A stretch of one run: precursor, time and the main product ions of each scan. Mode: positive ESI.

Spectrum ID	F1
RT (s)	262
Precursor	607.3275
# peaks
535.2700/100.0
607.3290/65.3
441.2307/50.7
185.1083/49.4
536.2748/42.3
517.2612/24.8
159.0914/23.0
505.2624/22.7
463.2482/18.2
95.0478/17.7
442.2321/17.3
253.1366/10.6
338.1688/9.5
412.2076/9.5
239.1193/9.0
423.2214/8.7
424.2066/8.6
411.2195/8.5
518.2704/8.0
537.2808/7.4
352.1810/6.7
506.2667/6.5
//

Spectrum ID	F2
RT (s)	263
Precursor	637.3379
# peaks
565.2806/100.0
637.3378/77.6
566.2852/35.0
287.1397/33.0
579.2953/26.8
159.0916/21.1
185.1076/20.7
563.2645/16.5
253.1341/14.9
580.3019/12.4
635.3237/11.9
381.1835/8.7
567.2900/8.3
471.2388/6.9
95.0490/6.8
255.1504/6.8
564.2687/6.7
173.1088/6.5
286.1325/5.4
299.1409/5.2
619.3279/4.9
311.1423/4.7
//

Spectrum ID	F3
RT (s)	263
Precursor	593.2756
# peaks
385.2016/100.0
384.1935/83.6
185.1077/44.2
313.1571/43.6
521.2178/39.7
200.0954/36.9
283.0828/35.9
593.2769/31.9
182.0844/26.9
183.0918/25.8
139.0392/21.9
383.1868/21.9
386.2060/17.0
522.2249/15.1
219.0668/14.4
265.0717/13.4
326.1634/11.1
312.1517/10.9
267.0886/10.4
325.1593/10.2
341.1794/8.6
314.1613/8.3
//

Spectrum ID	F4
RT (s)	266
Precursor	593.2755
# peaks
385.2013/100.0
305.1290/99.9
384.1952/88.4
306.1331/77.6
313.1574/58.7
283.0820/58.6
185.1084/57.3
593.2774/51.4
521.2182/41.4
200.0934/40.0
183.0917/33.1
182.0850/29.4
277.1335/28.6
278.1387/26.2
139.0387/24.5
386.2070/20.2
383.1869/18.6
187.0856/17.5
522.2268/16.9
307.1345/15.8
201.1005/15.0
326.1673/14.7
//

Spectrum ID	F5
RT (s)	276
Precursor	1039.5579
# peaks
531.2741/100.0
532.2814/39.2
509.2923/15.8
533.2849/11.8
711.3041/10.2
712.3104/6.1
510.2944/3.9
185.1078/3.3
710.3121/3.1
253.1324/2.9
667.2982/2.8
437.2318/2.5
713.3027/2.4
506.2598/2.1
294.1303/2.0
498.1495/1.9
481.2443/1.9
594.3160/1.8
511.3025/1.8
339.1232/1.8
257.1623/1.8
640.3147/1.7
//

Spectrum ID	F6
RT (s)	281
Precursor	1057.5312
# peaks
529.2708/100.0
130.0655/37.4
530.2740/35.4
511.2599/28.5
328.1554/17.0
512.2629/10.1
400.2132/9.9
382.2020/7.5
185.0720/7.1
531.2773/6.4
493.2486/4.9
131.0692/4.7
380.1865/4.6
132.0818/4.4
245.1183/4.2
310.1448/4.1
329.1595/3.9
331.1821/3.8
401.2161/2.9
364.1920/2.9
469.2477/2.8
457.2141/2.7
//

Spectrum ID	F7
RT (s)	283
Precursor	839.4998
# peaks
839.4996/100.0
811.5052/1.3
515.2614/0.7
836.4198/0.6
//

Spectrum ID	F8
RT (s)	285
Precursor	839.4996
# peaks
839.4995/100.0
123.0412/14.9
197.0805/12.2
253.1033/10.9
211.0957/10.6
137.0577/10.2
837.4284/9.7
465.2230/9.4
185.1061/9.2
195.0972/8.7
115.0738/8.6
837.4941/8.3
121.0632/8.3
249.1135/8.3
325.1612/8.1
311.1483/7.8
836.3786/7.8
181.0843/7.4
293.1738/7.4
319.1450/7.4
365.2060/7.3
479.2293/7.3
//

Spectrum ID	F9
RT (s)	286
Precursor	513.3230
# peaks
441.2655/100.0
439.2496/41.2
442.2698/32.3
159.0920/19.2
185.1084/17.6
513.3229/16.5
440.2522/14.9
438.2405/9.8
198.1145/9.7
255.1485/9.2
197.1088/9.2
381.1969/8.6
183.0933/7.8
455.2814/7.4
511.3048/6.7
199.1225/6.1
340.1838/5.7
326.1654/5.1
443.2690/4.5
343.1923/4.2
257.1656/3.8
237.1392/3.6
//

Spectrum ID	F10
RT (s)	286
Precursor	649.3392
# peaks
437.2346/100.0
649.3382/47.0
438.2379/36.6
326.1673/20.9
185.1080/16.7
577.2831/14.4
253.1337/13.1
159.0928/10.2
578.2864/8.0
509.2918/6.6
255.1523/6.5
451.2527/6.2
327.1669/4.9
123.0423/3.9
439.2420/3.6
575.2691/3.5
340.1828/3.3
183.0921/3.3
95.0492/3.2
199.1232/3.1
647.3207/2.7
299.1426/2.7
//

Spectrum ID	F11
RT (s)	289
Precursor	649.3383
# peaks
437.2342/100.0
649.3393/44.3
438.2384/32.8
326.1656/22.1
253.1337/14.3
185.1077/12.5
159.0920/11.2
577.2806/11.2
509.2929/6.6
439.2412/5.9
578.2828/5.8
451.2493/5.8
339.2510/5.7
327.1686/5.3
255.1510/4.6
141.0549/4.3
95.0498/3.5
483.2393/3.3
197.1088/2.9
579.2977/2.6
183.0954/2.6
299.1482/2.6
//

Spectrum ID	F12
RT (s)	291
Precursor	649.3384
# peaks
437.2338/100.0
649.3401/38.9
438.2361/33.3
326.1658/17.6
185.1071/15.7
159.0938/13.9
577.2795/13.2
253.1345/11.5
439.2439/7.2
339.2507/7.0
578.2856/6.1
95.0491/5.9
451.2507/5.7
141.0545/4.8
255.1482/4.6
327.1726/4.3
123.0423/3.8
509.2924/3.8
452.2577/3.7
343.1881/3.6
579.2963/3.6
113.0603/3.5
//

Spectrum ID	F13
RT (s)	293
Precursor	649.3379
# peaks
437.2319/100.0
589.2790/72.3
438.2383/57.4
185.1076/43.0
646.3112/42.6
326.1660/24.6
341.1631/24.0
252.1273/23.0
647.3159/21.1
253.1330/19.8
590.2767/18.1
314.1625/18.1
436.2227/17.3
313.1575/15.3
342.1808/13.5
339.2520/13.2
439.2408/12.7
591.2860/12.1
209.0785/11.6
159.0927/11.4
339.1403/11.4
577.2764/11.0
//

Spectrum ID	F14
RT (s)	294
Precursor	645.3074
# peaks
437.2322/100.0
436.2260/82.0
645.3085/67.4
252.1270/67.1
185.1078/59.9
341.1777/41.1
313.1572/39.8
573.2510/33.9
438.2383/24.2
158.0839/21.8
182.0835/19.2
342.1826/17.6
183.0908/15.5
253.1302/14.9
325.1611/10.9
574.2496/10.8
435.2168/9.9
421.2036/9.7
312.1508/9.5
326.1654/9.5
450.2405/9.2
314.1609/9.1
//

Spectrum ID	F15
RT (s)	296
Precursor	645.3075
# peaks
437.2332/100.0
436.2254/90.3
645.3060/82.7
185.1079/77.4
252.1258/59.3
333.2043/57.3
341.1764/48.2
313.1581/46.2
351.1625/42.2
573.2517/34.1
438.2343/25.1
158.0833/19.1
182.0845/16.5
253.1290/15.5
342.1797/15.4
183.0915/14.2
508.2815/13.2
186.1107/12.8
450.2426/12.7
314.1614/12.0
295.1094/11.9
574.2532/11.7
//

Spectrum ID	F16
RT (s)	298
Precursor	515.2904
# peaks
130.0651/100.0
166.0501/12.1
131.0688/12.1
121.1007/4.0
312.2910/3.5
149.1329/3.1
123.0418/2.9
221.0797/2.8
165.0907/2.4
137.0573/2.1
197.0838/2.1
368.2245/2.0
255.2327/1.9
121.0633/1.9
139.0727/1.8
333.1997/1.8
138.0559/1.6
181.0810/1.5
123.1170/1.5
255.1223/1.5
167.0527/1.4
180.0717/1.3
//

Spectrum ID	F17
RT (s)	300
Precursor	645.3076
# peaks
437.2336/100.0
252.1261/98.3
185.1080/85.4
645.3071/70.9
436.2253/54.0
313.1571/37.1
341.1762/36.7
158.0838/30.2
438.2383/27.5
253.1303/25.2
573.2509/25.1
182.0848/15.1
183.0920/13.0
186.1104/12.2
493.2608/11.9
450.2423/10.8
291.2303/10.6
435.2198/10.5
342.1809/9.7
295.1145/9.5
326.1632/9.5
255.1493/9.4
//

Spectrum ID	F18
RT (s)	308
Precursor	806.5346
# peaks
806.5332/100.0
137.0594/16.5
123.0414/13.0
385.1878/10.5
195.1013/10.3
381.1901/9.7
239.1215/9.6
223.0958/9.5
459.2145/9.5
803.4927/9.2
197.0800/8.1
179.0705/8.0
447.2769/8.0
193.0865/7.7
221.0833/7.6
123.0822/7.4
281.1428/7.4
185.1059/7.4
329.1594/7.2
151.0751/7.0
443.2193/7.0
507.2420/6.8
//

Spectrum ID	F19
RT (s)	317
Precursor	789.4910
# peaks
317.2082/100.0
495.2717/81.3
787.4258/62.5
496.2722/28.2
318.2155/26.1
207.1013/19.0
712.3570/17.3
460.2717/17.3
253.1402/14.5
181.0839/13.9
195.1016/13.7
197.0804/12.3
235.1305/11.7
123.0414/11.5
435.2571/11.5
99.0446/11.0
463.2541/10.7
193.0866/10.0
137.0594/9.9
348.2171/9.9
221.1143/9.2
355.1705/9.2
//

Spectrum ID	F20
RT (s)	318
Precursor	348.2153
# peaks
348.2177/100.0
171.0214/35.6
199.0162/14.7
123.1178/8.9
123.0838/8.2
119.0842/8.1
289.1425/7.4
293.1411/7.2
235.0898/6.4
121.1028/6.3
292.1564/6.2
111.0450/5.7
109.0668/5.6
163.0709/5.4
99.0504/5.1
221.0743/5.0
193.0843/4.9
//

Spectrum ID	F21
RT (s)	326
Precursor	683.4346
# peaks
683.4319/100.0
193.0842/10.3
209.0797/9.3
123.0809/8.9
237.1095/8.8
255.1215/7.7
181.0820/7.3
137.0567/6.7
353.1572/6.2
179.1083/5.7
383.1658/5.7
177.0895/5.6
388.2181/5.6
295.1503/5.4
123.0409/5.3
253.0979/5.2
381.1898/4.9
279.1216/4.9
441.2098/4.8
295.1120/4.5
381.1616/4.5
311.1502/4.4
//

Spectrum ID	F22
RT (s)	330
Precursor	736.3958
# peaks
346.2725/100.0
413.1145/66.8
347.2758/22.6
415.1115/19.5
414.1168/13.7
416.1165/4.0
324.2893/3.3
123.0431/3.3
417.1453/2.8
348.2778/2.2
137.0582/2.0
341.1578/1.8
345.1585/1.8
313.1459/1.7
717.4755/1.7
355.1555/1.5
413.1808/1.5
237.1112/1.4
255.1205/1.4
415.1929/1.4
411.1976/1.4
209.0798/1.3
//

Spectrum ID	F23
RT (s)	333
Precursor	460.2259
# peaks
372.2101/100.0
374.2072/31.3
373.2129/29.5
302.1312/10.5
375.2023/10.4
163.0393/8.9
418.2162/7.4
382.2399/3.8
460.2254/3.7
232.0538/3.4
245.0614/3.3
303.1376/3.2
304.1304/3.1
343.1682/2.6
420.2149/2.3
377.1934/2.2
401.2130/1.9
246.0653/1.8
419.2178/1.8
95.0858/1.7
123.0793/1.6
376.2072/1.6
//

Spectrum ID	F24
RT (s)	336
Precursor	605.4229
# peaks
605.4233/100.0
81.0695/9.6
402.2037/9.0
123.0423/8.8
123.0797/8.7
326.2308/8.3
197.0769/8.0
361.2735/7.6
603.3426/7.4
121.1006/7.1
603.4208/6.9
95.0876/6.8
109.0995/6.8
603.3859/6.5
308.2208/6.5
277.2182/6.0
237.1083/5.9
181.0863/5.6
269.1314/5.5
290.1384/5.5
279.2286/5.2
177.0881/5.2
//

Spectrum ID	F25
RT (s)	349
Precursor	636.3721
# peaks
349.2155/100.0
350.2172/18.8
311.1492/14.1
309.1318/12.7
313.1641/12.0
636.3750/10.8
355.2832/9.6
311.2545/8.9
309.1698/8.1
181.0839/7.3
123.0431/6.0
237.1094/5.8
307.1513/5.5
633.4542/4.2
307.1838/3.9
293.1389/3.4
634.3574/3.1
123.0819/3.1
265.1082/2.9
312.2609/2.7
197.0772/2.6
179.0720/2.6
//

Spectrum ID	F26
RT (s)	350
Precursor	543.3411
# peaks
407.2411/100.0
543.3410/63.6
408.2445/22.6
487.2804/4.5
409.2478/3.7
232.1298/2.4
488.2803/1.6
123.0398/1.6
151.0737/1.5
266.1495/1.3
351.1804/1.1
//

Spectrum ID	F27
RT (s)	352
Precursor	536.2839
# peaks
321.1816/100.0
395.2544/37.6
307.1523/29.7
322.1837/9.3
469.3276/7.4
265.1196/6.3
293.1862/6.1
317.1522/6.0
339.1912/6.0
308.1562/5.5
219.1113/5.2
367.2605/5.1
396.2617/5.1
151.0721/4.6
265.1914/4.5
293.1376/3.1
309.1666/2.8
245.1687/2.7
290.1386/2.6
279.1239/2.4
476.3006/2.3
237.1203/2.2
//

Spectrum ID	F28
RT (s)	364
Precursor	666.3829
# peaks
407.2414/100.0
295.1523/26.0
408.2451/23.9
309.1681/15.5
266.1502/11.9
151.0734/10.9
423.2368/9.2
280.1653/7.2
567.3155/6.9
152.0802/5.6
296.1577/5.4
166.0970/4.4
409.2470/4.4
138.0649/4.2
437.2509/3.9
168.0763/3.8
154.0602/2.8
123.0412/2.8
424.2380/2.5
568.3199/2.5
267.1524/2.4
165.0896/2.2
//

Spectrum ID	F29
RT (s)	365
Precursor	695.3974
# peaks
695.3974/100.0
639.3350/8.0
421.2538/7.8
209.0777/7.0
341.1580/6.0
267.1241/5.4
123.0421/5.4
593.3293/5.0
193.0840/4.9
295.1542/4.3
195.0994/4.1
223.0935/3.6
337.1636/3.6
221.1181/3.4
381.1869/3.3
181.0844/3.1
339.1416/3.1
197.0807/3.0
353.1587/3.0
637.3016/3.0
422.2572/3.0
153.0527/3.0
//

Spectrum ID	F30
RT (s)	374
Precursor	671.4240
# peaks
671.4243/100.0
407.2415/26.2
360.2150/25.4
408.2445/6.4
361.2186/5.6
615.3628/4.6
450.2675/3.7
376.1955/2.9
669.4050/2.7
375.1928/2.3
279.1582/2.3
449.2657/1.8
123.0424/1.4
616.3651/1.3
151.0739/1.2
535.3213/1.2
209.0793/1.1
362.2203/1.1
237.1111/1.0
524.3434/1.0
181.0837/1.0
197.0790/0.9
//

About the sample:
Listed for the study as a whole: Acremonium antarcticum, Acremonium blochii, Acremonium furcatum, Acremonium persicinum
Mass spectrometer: impact HD
Preparation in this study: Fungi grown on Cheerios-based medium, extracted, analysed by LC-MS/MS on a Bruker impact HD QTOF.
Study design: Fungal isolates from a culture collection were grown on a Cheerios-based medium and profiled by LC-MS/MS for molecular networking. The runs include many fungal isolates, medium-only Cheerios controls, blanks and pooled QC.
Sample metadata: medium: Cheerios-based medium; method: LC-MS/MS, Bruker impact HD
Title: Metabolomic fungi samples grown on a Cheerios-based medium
